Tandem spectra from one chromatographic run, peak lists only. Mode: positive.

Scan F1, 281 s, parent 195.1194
m/z: 91.0556, 107.0491, 108.0541, 109.0581, 135.0441, 136.0475, 138.9568, 152.9478, 172.9542, 174.9746
Intensity: 6, 43, 12, 10, 100, 5, 6, 7, 6, 7

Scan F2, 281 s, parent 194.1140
m/z: 85.9632, 98.0679, 100.0787, 105.0721, 107.0487, 108.0583, 109.0563, 126.0761, 133.0966, 135.0444, 136.0445, 137.1694, 145.0171, 152.0188, 176.0675, 178.9287
Intensity: 10, 21, 11, 11, 78, 6, 11, 8, 10, 100, 23, 5, 9, 8, 5, 12

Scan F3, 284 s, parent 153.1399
m/z: 84.9584, 94.0677, 97.1023, 118.9286, 135.0963, 137.1446, 138.1136, 153.1379
Intensity: 23, 9, 11, 9, 7, 5, 7, 100

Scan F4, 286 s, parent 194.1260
m/z: 97.0642, 106.8706, 107.0488, 121.0653, 135.0419, 136.0454, 153.9725, 163.0039, 178.9187
Intensity: 6, 11, 79, 12, 100, 8, 6, 5, 11

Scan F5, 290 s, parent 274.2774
m/z: 84.9582, 88.0771, 99.9870, 106.0846, 118.9474, 136.0081, 152.9435, 161.0715, 176.9367, 246.1348, 247.0568, 254.2528, 254.9390, 255.1295, 256.2687, 257.2642, 260.0393, 260.1620, 274.2765
Intensity: 8, 23, 7, 14, 8, 9, 9, 8, 12, 9, 5, 11, 8, 5, 15, 10, 12, 9, 100

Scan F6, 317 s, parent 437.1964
m/z: 80.9467, 128.9554, 157.9649, 160.9857, 167.0029, 178.8948, 187.1440, 188.1062, 192.8842, 200.9109, 226.9548, 230.9053, 241.0305, 286.9943, 297.8791, 306.8630, 356.9916, 369.1266, 398.8271, 411.1948, 419.1947, 437.1928
Intensity: 8, 8, 12, 10, 9, 10, 9, 8, 8, 8, 14, 8, 9, 14, 11, 7, 9, 10, 8, 9, 10, 100

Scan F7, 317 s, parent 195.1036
m/z: 86.0380, 94.0411, 95.0481, 98.0606, 107.0486, 107.0713, 108.0531, 110.0949, 121.0285, 124.1106, 135.0448, 136.0470, 141.9489, 151.0622, 167.0758, 181.9929
Intensity: 10, 4, 29, 4, 40, 4, 15, 10, 6, 5, 100, 17, 4, 6, 4, 5

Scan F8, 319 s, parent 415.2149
m/z: 95.0492, 107.0868, 119.0852, 120.0869, 158.9292, 160.9261, 239.0923, 316.8215, 316.9036, 325.2739, 325.8987, 335.1856, 338.8690, 394.2940
Intensity: 7, 8, 100, 9, 8, 6, 9, 9, 10, 5, 7, 13, 6, 10

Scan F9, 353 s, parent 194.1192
m/z: 95.0480, 98.0554, 107.0490, 108.0541, 121.0765, 133.0718, 135.0450, 136.0492, 153.0850, 163.1094, 176.0775, 181.0765
Intensity: 9, 8, 95, 9, 6, 7, 100, 9, 10, 8, 8, 8

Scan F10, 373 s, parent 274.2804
m/z: 86.0585, 88.0745, 104.9911, 159.0666, 217.1217, 218.8708, 230.2527, 254.2637, 256.2628, 272.3214
Intensity: 71, 100, 61, 65, 74, 41, 67, 98, 63, 47

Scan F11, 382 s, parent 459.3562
m/z: 92.0580, 139.0727, 159.0281, 179.0650, 184.8895, 200.9546, 215.0798, 229.0657, 232.9353, 288.1276, 295.0218, 324.1544, 380.2439, 390.2076, 395.0473, 395.1976, 420.0852, 457.2841, 459.3595
Intensity: 6, 6, 9, 5, 6, 9, 5, 6, 5, 8, 5, 7, 6, 6, 6, 5, 7, 4, 100

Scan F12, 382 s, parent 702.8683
m/z: 158.9644, 200.9538, 226.9531, 294.8615, 294.9337, 311.1634, 311.2122, 357.0702, 360.9133, 362.3788, 362.9290, 365.1299, 365.1604, 366.1308, 413.7771, 431.2256, 498.8374, 502.9267, 508.0640, 625.2768, 643.9980, 691.0085
Intensity: 32, 19, 100, 8, 10, 8, 9, 10, 8, 9, 10, 25, 19, 16, 9, 9, 7, 11, 10, 9, 13, 8

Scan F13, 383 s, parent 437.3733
m/z: 95.0898, 109.1005, 120.0886, 128.9559, 149.1329, 157.0807, 174.9763, 186.9082, 191.0947, 210.1823, 226.9467, 250.2173, 295.1241, 303.1213, 303.1925, 359.3234, 366.2683, 375.3283, 377.2442, 385.3087, 404.3119, 435.2724
Intensity: 69, 71, 66, 59, 78, 64, 64, 69, 59, 59, 61, 69, 64, 73, 76, 66, 63, 66, 61, 100, 83, 61

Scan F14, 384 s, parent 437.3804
m/z: 81.0704, 114.1002, 119.0813, 137.1328, 142.9638, 151.1150, 160.1215, 184.8972, 193.0853, 199.1488, 252.8750, 295.1512, 367.1859, 374.3416, 381.3097, 384.3209, 391.1184, 398.1410, 403.3177, 435.0848, 435.2573, 435.2840
Intensity: 63, 48, 46, 41, 45, 49, 55, 50, 76, 51, 100, 39, 40, 41, 44, 38, 46, 46, 80, 44, 49, 59

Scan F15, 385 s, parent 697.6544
m/z: 110.1004, 176.9785, 184.8911, 187.9444, 200.9557, 220.9404, 226.8172, 226.9526, 238.9309, 285.0251, 290.8747, 351.9969, 354.8499, 357.1059, 359.9251, 360.3229, 361.2343, 361.3269, 368.6511, 377.2388, 424.9229, 458.8806
Intensity: 8, 9, 7, 7, 6, 7, 8, 23, 6, 6, 6, 7, 6, 6, 8, 100, 6, 22, 8, 6, 6, 6

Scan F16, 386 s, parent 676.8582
m/z: 95.0865, 149.1347, 157.0973, 158.9691, 163.1438, 190.0457, 191.1833, 194.0909, 199.1888, 200.9520, 226.9493, 284.0126, 328.2289, 336.9276, 337.1726, 337.9223, 338.1739, 358.8389, 396.4102, 474.3596, 487.2093, 489.2962
Intensity: 5, 7, 4, 5, 6, 5, 5, 5, 5, 100, 13, 4, 5, 23, 5, 7, 5, 5, 5, 7, 4, 5

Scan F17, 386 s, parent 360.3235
m/z: 78.9847, 90.9768, 97.0111, 158.9662, 192.1090, 226.9564, 287.1734, 358.1589
Intensity: 8, 100, 11, 26, 5, 8, 13, 5

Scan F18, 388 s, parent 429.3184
m/z: 90.9772, 127.0353, 156.9888, 158.9659, 159.9678, 184.8915, 213.2052, 226.9509, 292.1867, 311.2842, 325.3301, 386.1873, 427.2902, 429.3186
Intensity: 36, 5, 5, 31, 9, 4, 5, 13, 4, 3, 8, 6, 8, 100

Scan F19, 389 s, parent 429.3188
m/z: 90.9764, 146.9556, 158.9635, 159.9684, 184.8863, 211.1901, 226.9520, 229.0091, 231.2716, 242.1686, 244.8526, 301.1707, 324.3327, 325.3302, 330.0251, 360.3239, 369.2607, 371.2815, 414.1933, 427.2244, 427.3010, 429.3184
Intensity: 30, 3, 8, 4, 4, 4, 12, 3, 3, 4, 2, 3, 3, 2, 3, 2, 2, 4, 2, 4, 4, 100

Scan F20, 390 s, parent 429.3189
m/z: 90.9767, 130.1587, 156.9863, 158.9652, 159.9714, 211.0924, 224.9482, 226.9464, 261.1341, 284.8441, 374.2076, 426.3695, 427.3065, 427.3412, 429.3170
Intensity: 25, 3, 3, 13, 2, 4, 3, 6, 2, 3, 1, 1, 2, 2, 100

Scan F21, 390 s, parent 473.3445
m/z: 128.9566, 163.9137, 200.9524, 210.9040, 235.0105, 291.9452, 305.1536, 339.1750, 390.9518, 400.0190, 406.3225, 459.3155, 470.4283, 471.3162, 473.3438
Intensity: 4, 3, 17, 3, 2, 2, 3, 2, 3, 2, 4, 3, 3, 3, 100

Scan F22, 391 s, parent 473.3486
m/z: 128.9533, 130.9677, 132.9670, 132.9863, 135.0032, 167.0758, 185.8905, 200.9524, 227.2068, 267.1291, 283.1322, 332.2277, 338.3325, 383.0229, 391.1954, 403.2509, 415.2933, 441.8547, 456.2761, 471.3392, 471.6754, 473.3448
Intensity: 2, 3, 3, 4, 4, 4, 3, 23, 4, 3, 3, 5, 4, 4, 4, 2, 3, 2, 3, 12, 4, 100

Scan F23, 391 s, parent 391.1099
m/z: 135.0076, 149.0432, 152.0262, 167.0585, 170.0365, 184.8891, 207.0328, 208.0329, 209.0132, 223.0664, 224.0588, 225.0439, 226.0465, 227.0426, 228.0414, 231.0285, 267.0001, 281.0529, 299.0612, 300.0609, 301.0668, 320.9055
Intensity: 3, 8, 4, 13, 7, 15, 37, 9, 5, 31, 5, 100, 16, 16, 9, 4, 4, 31, 56, 14, 11, 4

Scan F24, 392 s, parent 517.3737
m/z: 85.0658, 128.9567, 184.8913, 213.0641, 216.9257, 224.8836, 253.8755, 284.9803, 319.2133, 339.2179, 352.2463, 362.2249, 461.2842, 500.2936, 514.4349, 515.3637, 517.3749
Intensity: 4, 11, 5, 7, 4, 4, 8, 3, 3, 5, 3, 6, 3, 4, 4, 5, 100

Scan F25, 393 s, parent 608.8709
m/z: 128.9561, 153.0891, 171.0612, 174.9501, 200.9519, 201.9575, 218.9931, 226.9499, 242.9386, 267.1266, 288.8571, 310.9241, 320.8620, 326.9837, 334.8443, 336.9240, 347.8031, 539.2405, 605.3657, 605.4282, 606.3896, 606.4207
Intensity: 8, 3, 4, 4, 100, 7, 5, 10, 3, 4, 3, 7, 4, 5, 4, 9, 3, 3, 3, 13, 4, 3

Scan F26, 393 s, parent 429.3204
m/z: 83.0837, 90.9760, 110.1033, 119.0850, 121.0413, 135.0325, 157.0797, 158.9666, 184.8932, 195.1002, 212.2382, 226.9503, 230.2169, 291.0621, 296.1243, 403.2263, 412.2282, 424.5020, 427.3008, 429.3212
Intensity: 2, 24, 2, 4, 7, 3, 3, 24, 5, 7, 3, 18, 3, 7, 4, 3, 2, 2, 10, 100

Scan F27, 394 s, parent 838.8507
m/z: 175.0344, 184.0763, 190.9410, 200.9509, 226.9531, 250.1837, 270.9452, 296.9937, 310.9311, 362.8648, 362.9298, 402.8323, 422.8594, 430.9113, 452.8009, 455.7756, 472.8973, 473.8226, 585.1807, 723.9329, 728.6645, 780.5895
Intensity: 7, 10, 7, 15, 100, 7, 7, 7, 7, 7, 53, 8, 7, 28, 8, 9, 7, 7, 9, 8, 7, 11

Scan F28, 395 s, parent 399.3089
m/z: 128.9525, 184.8896, 197.1334, 266.1908, 284.8080, 294.1673, 311.1801, 390.0517, 397.2911, 399.3102
Intensity: 14, 5, 5, 7, 6, 5, 8, 5, 22, 100

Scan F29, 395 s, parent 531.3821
m/z: 90.9800, 143.0473, 186.0794, 197.0776, 200.9519, 219.0953, 226.8789, 234.0850, 252.8808, 303.1290, 303.2328, 324.1562, 330.2014, 364.1595, 393.1065, 405.2806, 473.3202, 502.8909, 513.4846, 529.3682, 529.4083, 531.3880
Intensity: 12, 6, 7, 7, 6, 5, 5, 8, 9, 7, 7, 5, 6, 6, 7, 7, 6, 5, 8, 6, 6, 100

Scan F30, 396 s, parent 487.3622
m/z: 85.1036, 90.9824, 91.9798, 102.0849, 119.0815, 184.8934, 216.9214, 226.9479, 228.2295, 228.8773, 229.2396, 255.2311, 256.2647, 257.2210, 257.2696, 283.2604, 284.2685, 385.2930, 484.4754, 485.3464, 485.4769, 487.3592
Intensity: 3, 4, 2, 4, 2, 4, 4, 2, 8, 2, 7, 4, 14, 3, 2, 16, 5, 2, 9, 10, 8, 100

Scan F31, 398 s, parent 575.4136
m/z: 123.0443, 158.9695, 175.0370, 191.0214, 200.9522, 226.9504, 238.9218, 252.8716, 261.1045, 279.2283, 302.8638, 302.8932, 331.1519, 343.2341, 346.7926, 373.2000, 405.3578, 429.1988, 463.2748, 509.1161, 573.3527, 575.4112
Intensity: 3, 4, 3, 3, 3, 2, 2, 2, 2, 2, 2, 2, 2, 2, 3, 2, 2, 2, 3, 2, 3, 100

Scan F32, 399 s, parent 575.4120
m/z: 90.9759, 128.9568, 200.9579, 232.9062, 278.1899, 283.9784, 300.8083, 302.8541, 336.9257, 347.7947, 377.2434, 414.2804, 414.7762, 436.2600, 437.1897, 440.3499, 491.1563, 504.1535, 521.1439, 575.4114
Intensity: 3, 2, 5, 2, 2, 3, 2, 2, 2, 1, 2, 2, 2, 1, 3, 2, 2, 3, 2, 100

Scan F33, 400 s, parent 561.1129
m/z: 90.9734, 140.0656, 184.8908, 200.9470, 215.7626, 216.9375, 218.9153, 224.8871, 231.0592, 250.1778, 296.1215, 337.2060, 364.3185, 402.1300, 418.9788, 438.1852, 452.8637, 558.3403, 558.4124, 559.1627, 559.3896, 561.1199
Intensity: 20, 34, 55, 29, 27, 23, 18, 26, 27, 28, 23, 25, 22, 31, 24, 26, 19, 43, 27, 22, 23, 100

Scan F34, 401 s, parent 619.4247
m/z: 184.8892, 248.9213, 289.9493, 329.9602, 331.9536, 351.9633, 371.9639, 393.9711, 411.9765, 415.9725, 416.9557, 455.9451, 455.9906, 457.9836, 475.9936, 477.9882, 478.9905, 494.0110, 540.0076, 541.0063, 558.0156, 617.4238
Intensity: 7, 7, 6, 9, 10, 28, 9, 39, 7, 6, 9, 6, 32, 10, 13, 40, 7, 5, 100, 12, 42, 10

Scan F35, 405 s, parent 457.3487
m/z: 90.9723, 184.8890, 185.8840, 200.1991, 222.0262, 240.2199, 252.9712, 254.8994, 287.1423, 288.1614, 305.2395, 371.1103, 401.2569, 411.1020, 437.2191, 454.4963, 457.3518
Intensity: 6, 64, 3, 7, 7, 7, 4, 8, 4, 7, 4, 5, 7, 8, 9, 4, 100

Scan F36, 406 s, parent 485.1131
m/z: 80.9464, 128.9495, 185.8808, 198.1554, 210.1934, 216.9182, 223.0658, 227.2075, 228.0326, 228.2328, 232.9847, 249.0888, 268.9929, 283.0472, 283.2660, 284.8207, 330.1382, 357.1465, 425.2242, 447.1893, 447.2826, 485.1126
Intensity: 3, 4, 3, 4, 4, 4, 2, 4, 3, 9, 3, 2, 3, 3, 6, 3, 3, 3, 4, 3, 4, 100

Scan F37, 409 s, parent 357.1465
m/z: 90.9749, 104.9912, 119.0564, 162.9516, 175.0756, 182.8949, 228.1596, 285.0160, 288.1598, 355.2819
Intensity: 11, 11, 18, 13, 11, 11, 10, 8, 5, 100

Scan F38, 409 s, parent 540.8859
m/z: 135.0062, 158.9629, 159.9706, 184.8909, 200.9538, 226.9501, 253.1046, 256.2646, 257.2641, 258.2748, 264.2016, 271.0016, 275.2776, 283.2646, 284.2933, 285.3586, 305.1166, 311.2978, 336.9258, 424.7681, 471.7844, 539.2957
Intensity: 4, 8, 4, 15, 100, 7, 3, 36, 4, 3, 3, 4, 5, 7, 7, 3, 3, 17, 3, 3, 3, 4

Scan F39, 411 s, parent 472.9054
m/z: 158.9689, 200.9537, 201.9212, 226.8803, 238.8976, 252.8810, 259.1263, 344.8239, 367.1202, 417.2311, 431.0471, 470.3541, 471.3315
Intensity: 10, 100, 9, 9, 13, 12, 8, 7, 11, 6, 10, 5, 76

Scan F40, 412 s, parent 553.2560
m/z: 128.9564, 158.9609, 211.0199, 216.9324, 225.1081, 226.9555, 288.3227, 288.9721, 311.2948, 353.2627, 358.1484, 370.2475, 418.9945, 419.1881, 437.1750, 472.8962, 550.3435, 550.3839, 550.6263, 551.3864, 551.6340, 553.2555
Intensity: 3, 8, 3, 4, 5, 3, 3, 5, 5, 6, 3, 5, 3, 6, 4, 3, 5, 6, 43, 10, 25, 100

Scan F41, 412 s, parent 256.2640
m/z: 85.1007, 86.0584, 88.0755, 102.0916, 120.9935, 172.1639, 187.1887, 256.2657
Intensity: 9, 8, 19, 13, 6, 5, 5, 100

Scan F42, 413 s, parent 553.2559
m/z: 83.0619, 119.0829, 185.8948, 200.9523, 222.0922, 226.9550, 240.2346, 283.2599, 284.8120, 296.2878, 317.2341, 361.2401, 398.9862, 419.1847, 421.1803, 460.2045, 467.1161, 477.2203, 548.6906, 550.6319, 551.6371, 553.2560
Intensity: 4, 4, 3, 5, 3, 6, 3, 8, 3, 3, 4, 4, 4, 7, 3, 4, 4, 3, 3, 62, 23, 100

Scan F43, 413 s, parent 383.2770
m/z: 80.9475, 83.0885, 123.1160, 149.0574, 193.1547, 214.2572, 315.0809, 325.1505, 327.0828, 340.3407, 348.2376, 381.3013, 383.2732
Intensity: 4, 11, 9, 9, 6, 6, 7, 10, 6, 7, 8, 5, 100

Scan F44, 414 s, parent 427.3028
m/z: 90.9768, 122.0332, 123.0066, 158.9635, 184.8900, 185.1699, 189.0176, 207.0234, 226.9522, 256.2651, 301.1397, 317.1388, 324.3429, 357.1562, 358.1505, 367.1467, 379.2484, 384.2567, 412.1932, 425.2945, 427.2993
Intensity: 100, 6, 9, 89, 8, 8, 7, 4, 23, 6, 7, 6, 6, 6, 9, 3, 7, 12, 6, 17, 92

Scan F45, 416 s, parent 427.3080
m/z: 90.9771, 101.0611, 113.0939, 136.0809, 158.9634, 167.1047, 171.0061, 184.8941, 189.0198, 208.9776, 226.9501, 242.8483, 252.1976, 261.0596, 301.1437, 314.2126, 316.1235, 325.0642, 357.1469, 375.1615, 425.2886, 427.3042
Intensity: 100, 4, 4, 4, 15, 5, 7, 11, 4, 4, 8, 3, 4, 4, 4, 5, 7, 3, 7, 6, 27, 71

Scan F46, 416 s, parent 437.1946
m/z: 79.0539, 90.9767, 128.9524, 162.9999, 184.8895, 185.8930, 209.0801, 233.0736, 252.8720, 254.8754, 282.1821, 321.1453, 322.8656, 325.0093, 346.7832, 371.1586, 371.2478, 377.2321, 419.0393, 419.2005, 435.3246, 437.1951
Intensity: 9, 10, 11, 8, 73, 7, 7, 11, 15, 7, 8, 12, 10, 8, 9, 8, 10, 11, 8, 8, 15, 100

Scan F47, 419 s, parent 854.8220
m/z: 158.9668, 174.0214, 174.9501, 200.9544, 226.9529, 242.9428, 252.8761, 290.9569, 310.8398, 310.9284, 320.8653, 336.9317, 378.9150, 379.9192, 388.8508, 446.9049, 461.9278, 514.8871, 582.8702, 635.4005, 847.2895, 852.5378
Intensity: 13, 10, 20, 62, 52, 29, 17, 12, 11, 85, 15, 18, 100, 10, 17, 61, 17, 39, 17, 10, 13, 9

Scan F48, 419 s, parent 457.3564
m/z: 119.0834, 158.9680, 182.8971, 184.8888, 185.1520, 185.8878, 186.8925, 205.0819, 212.2040, 230.2601, 240.1311, 252.8743, 253.8751, 295.1010, 331.1481, 398.1380, 455.1716, 455.2325, 455.2737, 455.3083, 455.4290
Intensity: 10, 11, 13, 100, 10, 11, 12, 11, 10, 18, 11, 31, 11, 7, 22, 10, 18, 10, 14, 21, 13

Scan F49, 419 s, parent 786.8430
m/z: 158.9646, 174.9540, 200.9536, 226.9522, 242.9415, 283.2709, 310.9258, 334.8551, 336.9275, 378.6854, 378.9167, 446.1601, 446.8012, 446.9005, 450.9753, 462.8939, 514.9002, 530.8837, 541.1281, 721.5019, 722.5989, 785.1437
Intensity: 8, 28, 30, 32, 52, 9, 70, 9, 15, 14, 100, 8, 12, 35, 8, 8, 12, 8, 9, 8, 7, 8

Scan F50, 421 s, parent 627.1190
m/z: 90.9754, 128.9506, 158.9655, 184.8940, 200.9536, 216.8959, 216.9218, 226.9549, 233.0808, 357.1431, 433.1867, 542.1190, 543.1477, 559.0244, 559.1299, 560.1299, 561.1342, 562.1287, 563.1252, 581.1234, 624.0331, 625.2946
Intensity: 8, 6, 9, 10, 12, 6, 7, 22, 6, 8, 6, 6, 7, 8, 100, 26, 46, 23, 9, 9, 13, 9

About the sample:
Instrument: maXis
Sample: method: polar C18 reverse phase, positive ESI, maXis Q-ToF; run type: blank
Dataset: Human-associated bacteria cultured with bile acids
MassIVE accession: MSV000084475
